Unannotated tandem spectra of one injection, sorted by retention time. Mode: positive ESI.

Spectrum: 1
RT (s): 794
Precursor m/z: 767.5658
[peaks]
    357.2719; 100
    358.2744; 33
    339.2615; 11
    135.1150; 5
    221.1503; 4
    359.2798; 4
    149.1283; 4
    215.1729; 4
    195.1326; 4
    161.1286; 3
    321.2458; 3
    713.5355; 3
    229.1915; 3
    147.1129; 3
    275.1938; 2
    261.1786; 2
    247.1628; 2
    189.1612; 2
    375.2735; 2
    243.2034; 2
    216.1785; 2
    714.5361; 2
    201.1567; 2
    175.1451; 2
    340.2649; 2
    119.0879; 2
    235.1664; 2
    207.1359; 2
    355.2625; 2
    124.0789; 2
    311.2620; 2
    203.1368; 2
    190.1619; 2
    765.4992; 2
    287.1935; 2
    312.2661; 2
END

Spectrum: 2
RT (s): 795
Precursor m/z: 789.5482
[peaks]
    789.5466; 100
    415.2736; 9
    397.2611; 7
    357.2725; 7
    416.2806; 4
    358.2742; 3
    788.0055; 3
    787.5211; 3
    375.2879; 3
    787.0142; 2
    398.2658; 2
    193.0703; 2
    359.2698; 2
    301.8451; 2
    354.2358; 2
    419.0726; 2
    503.2328; 2
    350.1285; 2
    108.0893; 2
    175.1350; 1
    429.2660; 1
    195.1084; 1
    163.1420; 1
    489.3244; 1
    339.3378; 1
    408.2463; 1
    208.1179; 1
    649.7434; 1
    163.1243; 1
    536.2364; 1
    551.1602; 1
    628.6674; 1
    205.0973; 1
    287.2859; 1
    357.3289; 1
    540.1884; 1
END

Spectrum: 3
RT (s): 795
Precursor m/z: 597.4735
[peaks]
    597.4717; 100
    301.2079; 14
    180.0984; 12
    595.3563; 11
    595.4197; 8
    163.1083; 8
    346.1884; 8
    595.3214; 7
    151.1294; 7
    471.3665; 7
    579.4070; 7
    285.1505; 7
    470.2596; 7
    158.0938; 7
    559.4447; 7
    161.0164; 6
    175.1481; 6
    219.1307; 6
    179.0897; 6
    359.8848; 6
    165.1084; 6
    279.2482; 6
    310.6700; 6
    523.4484; 6
    264.8910; 5
    302.2631; 5
    143.0851; 5
    133.1011; 5
    208.1150; 5
    309.3156; 5
    471.2710; 5
    270.1414; 5
    363.6769; 5
    134.0798; 5
    438.8070; 5
    524.4175; 5
END

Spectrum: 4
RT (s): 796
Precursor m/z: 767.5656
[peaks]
    357.2715; 100
    358.2742; 28
    339.2623; 11
    215.1768; 6
    275.1914; 5
    175.1513; 4
    207.1343; 4
    247.1651; 4
    340.2578; 3
    135.1127; 3
    360.2876; 3
    221.1482; 3
    163.1419; 3
    765.4866; 3
    359.2794; 3
    765.9869; 3
    195.1290; 3
    714.5468; 2
    322.2500; 2
    229.1868; 2
    321.2542; 2
    193.1175; 2
    201.1591; 2
    713.5454; 2
    355.2612; 2
    149.1329; 2
    159.1106; 2
    222.1540; 2
    147.1117; 2
    189.1598; 2
    243.2023; 2
    297.2522; 2
    257.2325; 2
    261.1806; 2
    121.0965; 2
    216.1776; 2
END

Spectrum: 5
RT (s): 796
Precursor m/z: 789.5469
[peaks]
    789.5510; 100
    787.5211; 11
    357.2731; 8
    415.2731; 7
    397.2600; 5
    358.2746; 5
    398.2635; 5
    184.0660; 4
    398.3149; 4
    660.7587; 3
    149.1322; 3
    406.3229; 3
    416.2758; 3
    416.1031; 3
    786.6054; 3
    131.0884; 3
    579.9072; 3
    667.3561; 3
    244.1680; 3
    250.1805; 3
    508.9069; 3
    537.2814; 3
    157.1205; 3
    296.2216; 3
    622.6212; 3
    787.7974; 3
    248.1505; 3
    331.1996; 3
    225.7772; 3
    503.3172; 3
    511.1109; 3
    371.9029; 3
    685.4806; 3
    188.9987; 3
    727.6282; 3
    757.5098; 3
END

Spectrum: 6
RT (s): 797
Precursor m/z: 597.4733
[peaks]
    597.4709; 100
    301.2072; 26
    595.4355; 24
    319.2547; 18
    470.2574; 17
    133.0804; 13
    429.1545; 10
    193.1447; 8
    595.4935; 8
    345.1745; 8
    187.1015; 8
    299.1662; 8
    327.1748; 8
    401.3395; 7
    184.8820; 7
    180.0981; 7
    185.1341; 7
    277.2077; 7
    171.1013; 7
    283.2637; 7
    140.0296; 7
    324.1884; 7
    595.8447; 7
    389.2311; 7
    548.2751; 7
    286.2826; 7
    371.3473; 7
    589.8820; 7
    269.1555; 7
    383.3165; 7
    463.2850; 7
    109.0294; 6
    267.2837; 6
    459.0420; 6
    513.3108; 6
    582.4996; 6
END

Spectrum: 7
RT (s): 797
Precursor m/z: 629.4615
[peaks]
    629.4622; 100
    627.4454; 36
    611.4583; 15
    333.2477; 13
    335.2143; 10
    350.2486; 10
    189.1654; 9
    263.2257; 9
    284.2816; 9
    429.3481; 8
    612.4651; 8
    115.0837; 8
    626.8392; 8
    139.0317; 7
    179.0337; 7
    615.3960; 7
    158.9572; 7
    626.4385; 7
    507.2625; 7
    225.0384; 7
    251.2128; 7
    235.1291; 7
    279.1560; 7
    329.2094; 7
    344.0295; 6
    249.1486; 6
    167.1317; 6
    287.2014; 6
    533.6891; 6
    564.3745; 6
    332.1842; 6
    289.2025; 6
    317.2206; 6
    351.2390; 6
    486.4220; 6
    131.0815; 6
END

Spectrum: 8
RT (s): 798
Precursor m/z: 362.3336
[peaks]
    362.3321; 100
    289.2466; 22
    128.1047; 16
    151.1122; 14
    95.0852; 12
    159.1148; 11
    135.1129; 10
    168.1320; 10
    207.1354; 9
    182.1524; 9
    109.0959; 9
    212.8124; 9
    95.0451; 8
    202.0887; 8
    98.0606; 8
    121.0991; 8
    91.0533; 8
    161.1299; 8
    215.1764; 8
    113.0889; 8
    133.0965; 8
    140.1037; 8
    173.1281; 8
    92.9580; 7
    192.0827; 7
    129.0618; 7
    107.0869; 7
    166.1260; 7
    110.0718; 7
    138.1239; 7
    219.1689; 7
    343.1638; 7
    99.0176; 7
    341.2297; 7
    96.0398; 7
    124.0774; 7
END

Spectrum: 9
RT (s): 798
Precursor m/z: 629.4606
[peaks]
    629.4615; 100
    627.4426; 30
    609.4368; 10
    333.2082; 10
    613.4596; 10
    611.4455; 8
    317.2043; 8
    345.1053; 8
    319.2201; 8
    627.5498; 7
    249.1281; 6
    343.2143; 6
    208.1379; 6
    336.2100; 6
    626.4086; 6
    230.1348; 6
    442.0816; 6
    215.0423; 6
    307.2529; 6
    506.4528; 6
    175.1402; 6
    201.1178; 6
    504.2498; 6
    311.1606; 5
    254.1039; 5
    180.1846; 5
    207.1297; 5
    455.2131; 5
    626.4644; 5
    265.1383; 5
    245.0791; 5
    275.1631; 5
    506.7346; 5
    513.3335; 5
    543.2231; 5
    162.9025; 5
END

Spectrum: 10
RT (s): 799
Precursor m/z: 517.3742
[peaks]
    517.3762; 100
    167.0275; 23
    515.3672; 21
    489.9577; 13
    175.0665; 11
    265.1649; 11
    175.1270; 11
    223.1495; 11
    389.8511; 11
    266.1930; 10
    266.1703; 10
    498.8412; 10
    194.0713; 10
    509.2390; 10
    286.0238; 10
    328.1932; 10
    281.1534; 9
    391.2928; 9
    276.0210; 9
    347.2299; 9
    233.0691; 9
    461.2552; 9
    351.2417; 9
    360.9149; 9
    130.0640; 9
    173.0944; 9
    244.0998; 9
    107.0831; 8
    175.1086; 8
    349.9427; 8
    514.4936; 8
    181.0501; 8
    140.9933; 8
    165.0134; 8
    177.1028; 8
    287.7644; 8
END

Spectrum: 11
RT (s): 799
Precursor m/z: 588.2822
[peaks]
    301.1486; 100
    288.1410; 26
    302.1505; 22
    299.1327; 11
    289.1447; 5
    588.2802; 4
    273.1177; 4
    273.1537; 3
    300.1375; 3
    303.1528; 2
    229.1300; 2
    259.1042; 2
    464.2057; 2
    243.1436; 1
    257.1596; 1
    290.1452; 1
    286.1271; 1
    259.1431; 1
END

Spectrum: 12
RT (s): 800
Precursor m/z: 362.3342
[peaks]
    362.3347; 100
    109.0981; 25
    154.1204; 16
    182.1431; 15
    289.2705; 14
    319.2669; 13
    173.1259; 13
    237.2023; 13
    189.0028; 12
    346.1384; 12
    159.1103; 12
    236.1045; 12
    208.1553; 12
    125.1003; 12
    228.8402; 12
    236.0221; 12
    98.0981; 11
    207.1098; 11
    140.1026; 11
    316.0961; 11
    105.0647; 10
    139.0881; 10
    322.3037; 10
    133.0965; 10
    147.1148; 10
    151.0855; 10
    165.1565; 10
    194.1712; 10
    322.1753; 10
    112.1124; 10
    149.1226; 10
    341.2300; 10
    140.9840; 10
    163.0699; 10
    95.0820; 10
    149.0959; 10
END

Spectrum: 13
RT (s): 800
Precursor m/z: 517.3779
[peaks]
    517.3760; 100
    356.3229; 29
    136.1077; 19
    283.1770; 14
    373.2961; 14
    406.2490; 13
    515.3702; 13
    515.4034; 13
    167.1396; 12
    515.3854; 12
    174.0713; 12
    470.5156; 12
    357.2820; 12
    469.3912; 12
    119.0807; 11
    307.3089; 11
    363.2602; 10
    167.0266; 10
    191.1061; 10
    385.2692; 10
    177.1664; 9
    391.4780; 9
    117.0849; 9
    165.0876; 9
    355.2431; 9
    109.8426; 9
    117.0656; 9
    125.1248; 9
    329.2855; 9
    205.1870; 9
    265.2059; 9
    317.2528; 9
    149.0911; 9
    175.1351; 9
    239.1164; 9
    271.2044; 9
END

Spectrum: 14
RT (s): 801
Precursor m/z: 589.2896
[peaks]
    301.1483; 100
    288.1394; 22
    302.1512; 18
    299.1349; 6
    273.1542; 4
    289.1439; 3
    303.1569; 3
    229.1250; 3
    300.1359; 3
    274.1569; 3
    273.1130; 2
    464.2081; 2
    515.2561; 2
    589.2879; 2
    587.4009; 2
    286.1228; 2
    243.1367; 2
    259.1422; 2
    304.1611; 1
    302.2160; 1
    587.2787; 1
    272.1029; 1
    451.2015; 1
    107.0824; 1
    301.0455; 1
    241.1326; 1
    181.1105; 1
    573.2664; 1
    287.1443; 1
    244.2177; 1
    248.7583; 1
    274.1205; 1
END

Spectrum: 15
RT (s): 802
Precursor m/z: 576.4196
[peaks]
    576.4169; 100
    351.2442; 73
    574.3952; 46
    95.0869; 31
    573.4177; 31
    121.0959; 26
    353.2614; 26
    265.2462; 25
    573.3807; 25
    281.1644; 24
    149.1286; 21
    259.2083; 19
    275.1892; 19
    279.2268; 18
    311.2280; 18
    207.1095; 17
    123.1139; 16
    363.2635; 16
    317.3229; 15
    142.9519; 15
    222.1450; 15
    312.2202; 15
    124.0087; 15
    351.3346; 14
    319.2985; 14
    169.0981; 14
    309.2015; 14
    211.0789; 14
    339.2459; 14
    412.7646; 14
    559.4838; 14
    165.1257; 13
    299.2741; 13
    305.1414; 13
    566.9083; 13
    168.1405; 13
END

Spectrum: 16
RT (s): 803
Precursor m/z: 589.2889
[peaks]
    301.1492; 100
    302.1540; 23
    288.1417; 19
    299.1297; 11
    289.1474; 10
    300.1334; 9
    587.4068; 6
    515.2563; 5
    300.8340; 4
    464.1374; 4
    303.1551; 4
    265.2505; 4
    587.4658; 4
    339.2461; 4
    218.1636; 3
    267.8170; 3
    305.2249; 3
    410.2971; 3
    135.1120; 3
    284.1133; 3
    343.2485; 3
    334.0963; 3
    121.0976; 3
    242.1317; 3
    144.0735; 3
    249.2266; 3
    286.1784; 3
    319.2667; 3
    329.1301; 3
    191.1637; 3
    287.1274; 3
    352.2706; 3
    355.0589; 3
    369.3009; 3
    183.2203; 3
    276.7910; 3
END

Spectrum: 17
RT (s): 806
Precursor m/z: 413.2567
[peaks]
    413.2572; 100
    301.1326; 46
    189.0122; 25
    171.0010; 10
    302.1361; 9
    172.9815; 8
    135.1148; 7
    185.1324; 7
    151.0825; 6
    172.0077; 6
    349.3248; 5
    191.0977; 5
    124.0837; 5
    319.1352; 5
    410.0987; 5
    190.0189; 5
    296.1148; 5
    151.1485; 5
    164.0619; 5
    380.3326; 5
    411.3421; 5
    125.0889; 5
    290.0678; 5
    237.1831; 5
    309.1224; 5
    303.2202; 4
    315.1662; 4
    207.0162; 4
    215.1699; 4
    225.9588; 4
    178.1726; 4
    397.0930; 4
    143.1322; 4
    296.8370; 4
    175.0713; 4
    279.8875; 4
END

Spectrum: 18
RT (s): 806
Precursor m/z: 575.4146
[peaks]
    575.4135; 100
    573.3979; 35
    351.2495; 27
    161.1276; 26
    353.2634; 23
    123.1140; 19
    297.2755; 18
    281.1647; 17
    337.2464; 17
    426.3621; 16
    573.4496; 16
    159.1122; 15
    241.0683; 15
    320.2931; 15
    117.0888; 15
    296.2482; 14
    325.2253; 14
    189.0474; 14
    240.8276; 14
    311.2141; 14
    125.0954; 14
    447.3747; 14
    491.9955; 14
    340.1391; 13
    109.0935; 13
    115.0736; 13
    131.0312; 13
    164.8980; 13
    335.2991; 13
    390.3486; 13
    449.3276; 13
    111.0768; 13
    298.2805; 13
    145.0981; 13
    299.2253; 13
    210.9773; 13
END

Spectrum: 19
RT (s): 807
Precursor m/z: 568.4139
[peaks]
    145.0986; 100
    211.1443; 58
    159.1127; 52
    157.0977; 51
    173.1279; 51
    338.2503; 45
    107.0821; 44
    131.0809; 44
    158.1038; 42
    175.1443; 41
    185.1280; 40
    105.0676; 37
    568.4146; 36
    133.0976; 35
    209.1285; 35
    109.0982; 32
    171.1128; 31
    187.1431; 31
    147.1136; 30
    210.1331; 29
    181.0975; 28
    119.0822; 28
    191.1376; 27
    197.1271; 27
    95.0484; 27
    169.0925; 26
    143.0838; 25
    137.0912; 24
    237.1618; 24
    146.1016; 23
    239.1705; 22
    199.1428; 22
    217.1562; 21
    183.1155; 21
    223.1461; 21
    135.0767; 21
END

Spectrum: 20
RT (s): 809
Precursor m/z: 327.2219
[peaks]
    327.2216; 100
    285.2899; 18
    284.2849; 15
    228.8904; 15
    325.2043; 14
    243.8794; 14
    265.8876; 12
    231.8926; 11
    255.0548; 11
    148.0803; 11
    116.9770; 11
    121.0143; 10
    126.9923; 10
    162.9056; 10
    135.1195; 10
    189.1268; 10
    256.2565; 9
    189.0010; 9
    215.8879; 9
    168.0603; 9
    116.1059; 9
    211.8850; 9
    109.0687; 8
    186.2186; 8
    201.1258; 8
    285.2135; 8
    124.0827; 8
    212.0528; 8
    235.8872; 8
    313.0069; 8
    158.1473; 7
    194.0820; 7
    233.8895; 7
    254.1699; 7
    139.9964; 7
    210.8787; 7
END

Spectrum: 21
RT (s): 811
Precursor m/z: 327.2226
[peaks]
    327.2218; 100
    325.3262; 24
    233.8873; 15
    222.8592; 13
    230.1282; 12
    215.8777; 12
    238.8680; 11
    97.0650; 9
    217.8757; 9
    284.1537; 9
    101.1110; 9
    209.0963; 9
    148.0899; 8
    169.0952; 8
    149.0213; 8
    137.0209; 8
    256.8833; 8
    283.1561; 8
    325.2061; 8
    230.0739; 8
    163.1441; 7
    243.8881; 7
    286.2786; 7
    230.8766; 7
    235.1975; 7
    294.2537; 7
    120.0736; 7
    256.2275; 7
    154.9897; 7
    240.1311; 7
    267.1110; 7
    103.0732; 7
    186.2158; 7
    284.2878; 7
    299.3595; 7
    121.1017; 6
END

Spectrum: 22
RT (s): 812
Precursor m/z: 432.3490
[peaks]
    191.1012; 100
    164.0788; 51
    151.0726; 48
    189.0840; 32
    205.1176; 14
    190.0910; 14
    432.3486; 13
    174.0938; 12
    192.1052; 11
    295.2953; 11
    163.1067; 10
    173.0937; 10
    152.0804; 9
    416.1386; 9
    135.0771; 9
    150.0637; 9
    161.1698; 9
    415.1360; 8
    203.0992; 7
    412.9053; 7
    137.1290; 7
    174.1180; 7
    351.2259; 7
    185.0838; 6
    416.1490; 6
    259.1599; 6
    123.9178; 6
    165.1228; 6
    149.0215; 6
    109.0975; 6
    233.0624; 6
    265.1200; 6
    137.0626; 6
    176.0777; 6
    219.1272; 6
    430.3734; 6
END

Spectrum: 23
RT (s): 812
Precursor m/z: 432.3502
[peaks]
    191.1016; 100
    151.0739; 60
    164.0785; 36
    192.1008; 26
    165.0844; 24
    189.0859; 24
    152.0768; 24
    177.0866; 22
    135.0773; 16
    203.1037; 13
    375.9810; 12
    217.1312; 12
    203.0645; 11
    416.1516; 11
    415.1385; 10
    139.0668; 10
    123.0697; 10
    163.1038; 10
    95.0866; 10
    145.0304; 10
    147.0711; 10
    152.1058; 10
    101.0692; 9
    155.0865; 9
    150.0267; 9
    148.0490; 9
    432.3511; 9
    222.0798; 8
    377.1690; 8
    137.1001; 8
    124.0811; 8
    215.1732; 8
    247.9970; 8
    83.9302; 8
    107.0830; 8
    239.1253; 8
END

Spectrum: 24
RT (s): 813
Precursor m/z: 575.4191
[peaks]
    575.4165; 100
    297.2743; 16
    351.2426; 16
    283.1761; 16
    353.2549; 15
    198.1547; 15
    162.1405; 14
    281.1265; 14
    354.2525; 14
    560.1182; 13
    249.1503; 13
    95.0882; 13
    136.9907; 13
    101.0832; 13
    281.2232; 13
    573.4084; 12
    163.1456; 12
    402.0644; 12
    121.1019; 12
    249.1785; 12
    359.3340; 12
    184.8921; 12
    417.3405; 12
    266.9619; 11
    325.2329; 11
    387.3117; 11
    145.1179; 11
    255.9798; 11
    467.7794; 11
    541.4330; 11
    215.1779; 11
    352.2852; 11
    414.2520; 11
    423.3679; 11
    537.3871; 11
    269.2337; 10
END

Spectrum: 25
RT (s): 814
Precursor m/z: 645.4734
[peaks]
    645.4821; 100
    643.4437; 24
    264.2683; 18
    149.0763; 16
    379.0166; 15
    643.4796; 15
    580.2613; 14
    568.2342; 14
    175.1226; 13
    203.1751; 13
    422.7956; 13
    280.1609; 12
    589.8530; 12
    471.2380; 12
    125.0890; 12
    559.4317; 12
    622.3998; 12
    131.0838; 12
    415.3249; 12
    475.2168; 12
    341.2809; 11
    287.1475; 11
    315.1599; 11
    367.2409; 11
    111.1148; 11
    364.3325; 11
    450.0915; 11
    614.3264; 11
    341.1781; 11
    350.2549; 11
    629.4765; 11
    236.2050; 10
    165.0873; 10
    177.1080; 10
    215.1354; 10
    237.2112; 10
END

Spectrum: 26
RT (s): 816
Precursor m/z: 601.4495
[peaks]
    601.4525; 100
    599.4117; 21
    184.0981; 12
    598.4662; 11
    180.0989; 11
    359.8915; 10
    459.0671; 10
    175.1425; 10
    188.1031; 10
    124.0772; 9
    285.1297; 9
    295.3562; 9
    121.0974; 9
    155.1358; 9
    186.0180; 9
    266.1179; 9
    293.1842; 9
    147.1017; 9
    161.1093; 9
    201.1202; 9
    466.1080; 9
    123.0806; 8
    155.1012; 8
    205.1886; 8
    325.2572; 8
    202.0911; 8
    422.1087; 8
    151.1486; 8
    182.9080; 8
    334.2592; 8
    346.2322; 8
    594.4811; 8
    86.0097; 8
    158.9619; 8
    169.1548; 8
    277.2076; 8
END

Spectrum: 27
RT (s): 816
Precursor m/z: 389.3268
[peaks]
    149.0197; 100
    165.0846; 11
    163.1112; 11
    223.0136; 11
    160.0087; 10
    167.0595; 10
    329.2449; 10
    332.8144; 10
    177.1606; 10
    169.0979; 9
    312.1039; 9
    58.9325; 9
    233.1323; 9
    170.1515; 9
    299.0502; 9
    99.0451; 9
    343.1635; 9
    282.1202; 8
    314.1651; 8
    231.1335; 8
    387.2122; 8
    149.0841; 8
    202.0261; 8
    280.2703; 8
    206.0722; 8
    261.1798; 8
    343.2883; 8
    134.9556; 8
    132.9862; 7
    211.1421; 7
    133.1008; 7
    139.9000; 7
    346.2632; 7
    349.1802; 7
    349.8119; 7
    146.9803; 7
END

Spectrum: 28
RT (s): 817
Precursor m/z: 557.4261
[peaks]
    557.4235; 100
    555.3813; 14
    141.1250; 5
    536.5199; 4
    215.1756; 4
    232.0831; 4
    205.0687; 4
    284.2878; 4
    362.0966; 4
    150.1262; 4
    219.0564; 4
    362.2857; 4
    105.0643; 4
    290.1320; 4
    118.0737; 4
    321.2078; 4
    374.1438; 4
    429.2806; 4
    431.0413; 4
    509.5737; 4
    553.2462; 4
    176.1433; 3
    186.8808; 3
    296.1283; 3
    349.1760; 3
    478.6529; 3
    204.9150; 3
    435.1241; 3
    252.2781; 3
    299.2836; 3
    389.3202; 3
    197.1286; 3
    298.3009; 3
    377.1989; 3
    177.0996; 3
    336.2156; 3
END

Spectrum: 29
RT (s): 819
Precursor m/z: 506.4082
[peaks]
    463.3659; 100
    127.0726; 69
    445.3589; 69
    347.3219; 53
    319.2942; 47
    417.3631; 47
    139.0726; 44
    187.1102; 35
    191.0988; 34
    137.0563; 32
    301.2800; 29
    167.0680; 26
    177.0904; 23
    149.1268; 23
    159.1120; 23
    446.3574; 23
    125.0552; 22
    173.0897; 21
    123.0775; 21
    219.1689; 20
    464.3799; 19
    418.3619; 19
    399.3504; 18
    163.1422; 17
    337.2597; 17
    140.0757; 17
    249.1445; 16
    127.0398; 15
    151.0690; 15
    58.0477; 14
    179.0623; 14
    203.1801; 14
    442.1760; 14
    135.1196; 14
    427.4253; 14
    199.1150; 13
END

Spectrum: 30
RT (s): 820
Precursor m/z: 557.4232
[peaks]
    557.4223; 100
    555.3861; 19
    284.8018; 11
    208.9149; 8
    226.0512; 8
    545.3774; 8
    508.0445; 7
    506.4418; 7
    290.1758; 7
    112.1308; 7
    127.0795; 7
    130.0409; 7
    436.5222; 7
    527.2595; 7
    269.1415; 6
    303.8086; 6
    165.1507; 6
    377.3840; 6
    235.1941; 6
    266.2730; 6
    144.0968; 6
    148.1187; 6
    309.2094; 6
    180.0985; 6
    192.1095; 6
    121.0928; 6
    123.1135; 6
    150.1310; 6
    307.2212; 6
    537.5790; 6
    275.2081; 6
    332.2229; 6
    155.0835; 6
    205.8721; 6
    184.8820; 6
    192.0847; 6
END

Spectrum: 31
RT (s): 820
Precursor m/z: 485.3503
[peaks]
    485.3486; 100
    483.3355; 40
    155.0344; 7
    483.4555; 7
    360.3216; 7
    269.0867; 7
    137.0604; 6
    237.0364; 6
    281.0396; 6
    378.3702; 6
    449.2480; 6
    326.2725; 6
    415.2839; 6
    229.2457; 5
    293.2557; 5
    317.1847; 5
    441.1824; 5
    375.1909; 5
    160.9858; 5
    220.0552; 5
    299.2359; 5
    192.9815; 5
    238.0566; 5
    258.1530; 5
    343.2199; 5
    397.3034; 5
    431.2525; 5
    165.0906; 5
    460.8745; 5
    483.2867; 5
    193.1251; 5
    467.3190; 5
    138.9635; 5
    148.1215; 5
    207.1637; 5
    269.1454; 5
END

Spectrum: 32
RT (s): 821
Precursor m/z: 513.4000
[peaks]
    513.3998; 100
    256.2647; 7
    142.9374; 6
    205.1971; 5
    123.1093; 5
    318.7868; 4
    379.2716; 4
    162.9006; 4
    266.2185; 4
    267.1534; 4
    315.3571; 4
    249.7559; 4
    174.7928; 4
    288.1889; 4
    373.2222; 4
    470.3759; 4
    311.0549; 4
    131.0882; 4
    283.2599; 4
    167.0750; 4
    235.2038; 4
    344.2540; 4
    165.0080; 4
    190.8941; 4
    258.2457; 4
    261.1799; 4
    189.0886; 4
    203.0077; 4
    329.2233; 4
    345.0695; 4
    471.2720; 4
    510.5442; 4
    247.1617; 4
    260.0536; 4
    360.2952; 4
    375.2949; 4
END

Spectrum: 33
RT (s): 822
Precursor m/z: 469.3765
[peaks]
    469.3740; 100
    371.1743; 4
    243.9844; 4
    423.1956; 4
    271.2459; 4
    385.0379; 4
    465.8419; 3
    309.7660; 3
    381.1900; 3
    205.0775; 3
    352.1654; 3
    184.8953; 3
    243.9192; 3
    263.2202; 3
    466.5332; 3
    258.0827; 3
    353.2592; 3
    408.7717; 3
    145.1344; 3
    250.1329; 3
    353.3152; 3
    189.0049; 3
    200.0757; 3
    310.1474; 3
    320.8057; 3
    122.9968; 3
    216.0749; 3
    411.3598; 3
    270.9811; 3
    341.1702; 3
    341.2143; 3
    411.2550; 3
    331.1299; 3
    141.0071; 2
    284.8075; 2
    348.2707; 2
END

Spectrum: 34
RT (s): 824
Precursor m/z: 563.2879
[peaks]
    563.2867; 100
    264.2573; 35
    535.2671; 19
    561.3922; 16
    434.2278; 15
    435.2314; 14
    415.1330; 12
    310.3026; 12
    223.0487; 11
    433.2308; 11
    447.2057; 10
    187.7784; 10
    452.0106; 10
    213.1305; 10
    125.1375; 10
    383.0465; 10
    107.0847; 9
    254.8384; 9
    504.3636; 9
    323.2270; 9
    417.3512; 9
    173.1433; 9
    404.0983; 9
    461.2252; 9
    201.1592; 9
    214.1648; 9
    317.9561; 9
    349.1682; 9
    350.0305; 9
    450.2121; 9
    537.2562; 9
    405.1098; 9
    117.0886; 8
    141.0186; 8
    236.2347; 8
    338.2240; 8
END

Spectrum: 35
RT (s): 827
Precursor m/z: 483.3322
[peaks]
    483.3376; 100
    269.1676; 11
    481.2676; 9
    162.0945; 9
    480.5484; 8
    300.1506; 8
    166.0766; 8
    381.2902; 8
    164.0758; 7
    445.5051; 7
    111.0369; 7
    184.8795; 7
    315.1404; 7
    149.1243; 7
    321.2295; 7
    340.1643; 7
    459.2788; 7
    109.1038; 7
    158.9892; 7
    421.9118; 7
    481.3655; 7
    319.0914; 7
    270.0390; 7
    97.0296; 7
    206.1060; 7
    345.2275; 7
    415.3397; 7
    439.4049; 7
    216.1387; 6
    437.2576; 6
    296.1076; 6
    357.3424; 6
    426.2795; 6
    203.1064; 6
    445.9122; 6
    217.0954; 6
END

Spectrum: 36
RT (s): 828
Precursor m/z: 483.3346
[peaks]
    483.3333; 100
    441.2909; 20
    109.0685; 11
    283.1438; 10
    378.0988; 10
    101.0669; 9
    217.1599; 9
    481.3658; 9
    359.1936; 9
    147.0731; 8
    204.1389; 8
    370.2704; 8
    317.1876; 8
    341.8015; 8
    337.0153; 8
    481.1695; 8
    238.1819; 8
    425.3280; 8
    439.3351; 8
    191.1080; 8
    346.1664; 8
    313.0663; 8
    149.1268; 8
    162.9053; 7
    441.7916; 7
    460.7029; 7
    131.0788; 7
    384.2692; 7
    481.4433; 7
    435.2234; 7
    148.9351; 7
    276.0959; 7
    481.2521; 7
    195.1270; 7
    341.2064; 7
    435.3118; 7
END

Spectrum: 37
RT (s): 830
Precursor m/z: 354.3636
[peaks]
    354.3636; 100
    284.2882; 34
    285.2916; 9
    158.1519; 5
    280.9688; 4
    131.8604; 3
    310.1046; 3
    313.0026; 3
    170.1562; 3
    109.0954; 3
    137.0926; 3
    167.0770; 3
    266.2825; 3
    175.1867; 3
    171.9891; 3
    235.2030; 3
    147.0199; 3
    240.1243; 3
    293.7554; 3
    206.9056; 3
    245.1743; 3
    276.7764; 3
    229.1665; 3
    161.1240; 3
    163.1107; 3
    205.1225; 3
    284.3428; 3
    107.0826; 3
    165.0381; 3
    213.2088; 3
    144.9138; 3
    215.2511; 3
    349.9745; 3
    102.0891; 3
    124.0768; 3
    136.0679; 3
END

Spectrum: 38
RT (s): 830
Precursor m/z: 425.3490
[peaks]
    425.3491; 100
    165.0851; 22
    105.0662; 12
    166.0897; 12
    156.9717; 11
    175.1420; 11
    418.6840; 10
    168.1398; 9
    203.1014; 8
    174.9989; 8
    116.9681; 8
    205.1151; 8
    183.0499; 8
    205.0741; 8
    213.1623; 8
    164.0819; 8
    74.9859; 7
    109.0933; 7
    137.0898; 7
    331.1727; 7
    381.2783; 7
    158.9707; 7
    159.1169; 7
    181.0278; 7
    189.0033; 7
    98.9578; 7
    291.1617; 7
    285.2463; 7
    202.0877; 7
    258.1043; 7
    62.9900; 7
    93.0687; 7
    180.0983; 7
    152.1517; 6
    237.0969; 6
    193.9984; 6
END

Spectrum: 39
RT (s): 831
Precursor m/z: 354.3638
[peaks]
    354.3636; 100
    284.2866; 50
    158.1511; 14
    285.2942; 10
    119.1213; 8
    102.0894; 7
    205.1510; 7
    286.2940; 7
    323.1589; 5
    264.2753; 5
    114.0883; 5
    208.8659; 5
    215.0762; 5
    124.9952; 5
    170.9844; 5
    173.1615; 5
    195.1657; 5
    137.1345; 5
    189.1193; 5
    100.0682; 5
    133.9710; 5
    199.1400; 5
    201.1648; 5
    177.1152; 5
    185.1753; 5
    216.7998; 5
    279.1017; 4
    124.0835; 4
    130.1269; 4
    197.0112; 4
    312.3208; 4
    185.0698; 4
    231.0060; 4
    105.0703; 4
    141.9928; 4
    200.1945; 4
END

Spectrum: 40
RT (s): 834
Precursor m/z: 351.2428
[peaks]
    284.2885; 100
    349.1809; 33
    199.9603; 31
    179.1316; 27
    311.1877; 26
    287.2226; 26
    126.0733; 21
    100.0464; 20
    211.1534; 20
    306.2285; 20
    112.0783; 19
    186.1750; 18
    201.1989; 18
    182.0485; 18
    334.1825; 18
    315.1979; 17
    123.1334; 17
    144.1351; 17
    147.0563; 17
    187.1037; 17
    150.1335; 16
    250.0604; 16
    119.0802; 16
    138.0884; 16
    180.1333; 16
    188.0538; 16
    201.1538; 16
    147.9810; 15
    173.0886; 15
    314.7922; 15
    104.0481; 15
    222.8561; 15
    206.0891; 14
    280.0870; 14
    185.1296; 14
    280.2534; 14
END

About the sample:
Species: Homo sapiens
Instrument: maXis
Study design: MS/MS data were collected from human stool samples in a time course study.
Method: maXis instrument, MS/MS
Material: stool
Title: Human Stool Study from Human Stool
